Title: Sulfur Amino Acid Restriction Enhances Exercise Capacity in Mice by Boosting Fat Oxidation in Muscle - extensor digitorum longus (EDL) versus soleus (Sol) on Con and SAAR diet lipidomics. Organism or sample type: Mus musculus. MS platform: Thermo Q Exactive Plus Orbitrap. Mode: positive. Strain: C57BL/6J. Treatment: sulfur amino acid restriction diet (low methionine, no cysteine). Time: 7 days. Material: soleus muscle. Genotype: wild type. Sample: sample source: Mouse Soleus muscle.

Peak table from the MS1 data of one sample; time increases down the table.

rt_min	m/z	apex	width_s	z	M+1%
5.74	533.257	9.1e5	28	-	-
5.83	351.177	6.5e5	43	-	-
5.86	556.332	4.9e5	32	-	-
5.86	314.232	4.0e5	14	-	-
5.88	459.219	1.6e6	39	-	-
5.93	482.295	1.0e6	46	-	-
5.93	454.264	9.2e5	49	-	-
5.93	317.174	5.6e5	34	-	-
5.95	343.153	5.0e5	25	-	-
5.97	567.312	4.3e5	14	-	-
6.00	394.222	1.0e6	50	-	-
6.00	532.244	4.1e5	14	-	-
6.02	261.109	1.8e6	24	-	-
6.02	266.172	7.5e5	11	-	-
6.04	606.281	6.6e5	15	-	-
6.04	555.321	3.6e5	15	-	-
6.07	342.190	7.7e5	31	-	-
6.07	590.286	5.0e5	36	-	-
6.07	287.164	4.5e5	25	-	-
6.07	680.317	4.1e5	11	-	-
6.07	591.298	3.8e5	29	-	-
6.07	509.315	3.7e5	39	-	-
6.09	738.354	6.0e5	24	-	-
6.09	528.291	4.2e5	15	-	-
6.11	358.258	3.8e5	25	-	-
6.16	664.323	3.7e5	31	-	-
6.18	316.248	2.5e6	8	1	18
6.18	325.143	9.8e5	22	-	-
6.18	360.180	7.1e5	21	-	-
6.23	746.416	1.1e6	40	1	41
6.23	603.298	8.5e5	49	-	-
6.25	292.188	1.0e6	21	-	-
6.25	493.320	9.3e5	22	-	-
6.25	465.289	8.4e5	18	-	-
6.25	820.453	5.0e5	26	-	-
6.25	504.352	4.7e5	38	-	-
6.25	516.249	4.6e5	39	-	-
6.25	664.426	3.7e5	20	-	-
6.28	716.406	1.9e6	28	1	35
6.28	519.335	9.4e5	43	-	-
